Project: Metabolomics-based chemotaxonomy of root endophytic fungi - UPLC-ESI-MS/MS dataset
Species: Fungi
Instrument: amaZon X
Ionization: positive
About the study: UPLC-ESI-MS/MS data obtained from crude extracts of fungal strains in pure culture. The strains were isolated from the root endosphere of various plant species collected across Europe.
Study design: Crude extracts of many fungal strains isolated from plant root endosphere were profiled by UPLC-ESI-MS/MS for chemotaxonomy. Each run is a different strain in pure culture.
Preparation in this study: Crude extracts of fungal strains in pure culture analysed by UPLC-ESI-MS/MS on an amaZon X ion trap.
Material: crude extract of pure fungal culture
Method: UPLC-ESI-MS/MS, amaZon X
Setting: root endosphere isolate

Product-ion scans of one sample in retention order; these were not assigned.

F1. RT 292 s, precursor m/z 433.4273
over 70%: 209.0029 415.0728 | 30 to 70%: 401.0342 | 10 to 30%: 209.9986 403.0664 416.0185 | up to 10%: 137.0981 191.0350 193.0246 195.0463 207.0468 208.0722 225.0565 356.9859 359.0246 371.1526 373.0521 375.0661 383.0836 385.1497 388.1373 390.0587 397.0555 402.0304 414.0537 417.0164 419.0547 423.0979

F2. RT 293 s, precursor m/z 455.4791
over 70%: 411.0907 437.0260 | 30 to 70%: 412.0504 438.0266 439.0567 | 10 to 30%: 231.0249 246.9863 247.9586 355.0317 369.0714 393.0366 394.0428 395.0256 409.0293 412.9915 419.1325 423.1055 424.0672 425.1540 | up to 10%: 214.9663 217.0601 375.1230 378.9878 388.4328 397.0916 436.1726 444.4814 446.1094

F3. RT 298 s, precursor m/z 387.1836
over 70%: 369.0399 | 30 to 70%: 317.0506 341.0630 343.0775 345.0606 | 10 to 30%: 195.0356 327.0800 331.0667 337.0370 344.0916 351.0367 355.0155 359.0478 370.0653 | up to 10%: 193.0532 309.0207 318.0241 323.0731 337.9821 342.0589 346.0752 352.0621 353.9903 357.0286 360.0839 367.0492 371.0776 372.0207

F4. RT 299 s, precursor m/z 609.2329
over 70%: 401.0378 591.0204 | 30 to 70%: 399.0421 400.0460 415.0074 417.0748 592.0099 593.0286 | 10 to 30%: 195.0457 367.0536 384.9867 441.0135 503.0311 505.0159 521.1674 530.9969 533.0094 545.0449 549.0173 550.0420 558.9971 561.0068 563.0275 567.0295 573.0151 577.0167 578.0092 590.0118

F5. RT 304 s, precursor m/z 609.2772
over 70%: 549.0248 | 30 to 70%: 550.0124 567.0242 | 10 to 30%: 387.1057 415.0522 568.0078 591.0286 | up to 10%: 383.0432 388.0799 399.0438 401.0299 416.0323 417.0180 518.0254 548.0655 577.0213 590.0537 592.0420 593.0399

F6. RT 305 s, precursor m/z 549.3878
over 70%: 489.0505 516.9958 | 30 to 70%: 341.0381 355.0536 490.0603 518.0196 531.0371 | 10 to 30%: 194.9695 327.0227 342.0560 343.0201 461.0516 471.0302 473.0588 491.0275 499.0139 501.9871 503.0550 505.1009 512.9742 516.0056 519.0295 521.0287 531.9836 533.0254 534.0104 | up to 10%: 356.0811 430.0670

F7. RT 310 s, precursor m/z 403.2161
over 70%: 195.0406 211.0349 | 30 to 70%: 209.0067 385.0412 | 10 to 30%: 165.0633 193.0498 371.0023 386.0399 | up to 10%: 139.0234 162.9857 175.0852 177.0478 181.0470 194.0076 196.0374 210.0930 212.0331 353.0237 372.0728 385.7642 389.0185

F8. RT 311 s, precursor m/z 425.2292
over 70%: 231.0020 392.9943 | 10 to 30%: 214.9823 215.9953 394.0048 | up to 10%: 185.0045 201.0313 216.9855 231.9859 232.9969

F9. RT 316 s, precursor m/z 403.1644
over 70%: 195.0529 211.0081 | 30 to 70%: 193.0250 209.0434 359.0139 383.0204 385.0326 | 10 to 30%: 165.0942 196.0639 371.0239 373.0432 386.0197 | up to 10%: 139.0548 175.0438 177.0789 179.0018 181.0426 210.0126 212.0336 343.0553 353.0765 357.0700 360.0311 361.0395 369.0852 375.0612 384.0501 388.9994

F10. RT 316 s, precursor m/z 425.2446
over 70%: 393.0175 | 30 to 70%: 231.0020 | 10 to 30%: 214.9906 216.0297 394.0214 | up to 10%: 184.9773 217.0859 232.0148 233.0068 394.9870 409.1103

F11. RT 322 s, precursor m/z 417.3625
over 70%: 399.0379 | 30 to 70%: 357.0432 401.0425 | 10 to 30%: 374.0298 375.0544 384.0338 385.0848 400.0490 | up to 10%: 194.9842 207.0725 209.0101 224.0416 329.0061 355.1867 358.0322 359.0339 367.0257 373.0624 376.0549 386.0256 387.0888 388.0499 389.0743 398.0690

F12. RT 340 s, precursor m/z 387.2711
over 70%: 345.0500 | 30 to 70%: 195.0212 369.0339 | 10 to 30%: 317.0734 327.0454 344.0608 346.0380 355.0579 359.0849 370.0378 | up to 10%: 153.0704 166.9979 193.0714 196.0126 204.9962 295.0648 299.0244 299.9925 309.0612 315.0294 318.1353 323.0890 337.0048 341.0736 342.0642 343.0629 351.0636 360.1039
